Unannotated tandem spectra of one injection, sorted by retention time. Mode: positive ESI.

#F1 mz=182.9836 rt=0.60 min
+ (up to 5%):
90.948
++ (5 to 25%):
131.974,159.969,72.937
+++ (over 25%):
113.964,141.959

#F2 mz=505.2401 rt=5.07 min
++ (5 to 25%):
189.054,152.107,70.066,137.023,203.053,416.812,219.166,201.970,144.086
+++ (over 25%):
505.241

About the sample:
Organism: Paenibacillus alvei
Acquired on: Q Exactive
Run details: extract: methanol-water 1:1; treatment: inoculated with Paenibacillus; material: spent coffee grounds; time: 4 days; method: C18 positive mode Q Exactive
Study: Paenibacillus in spent coffee grounds
Repository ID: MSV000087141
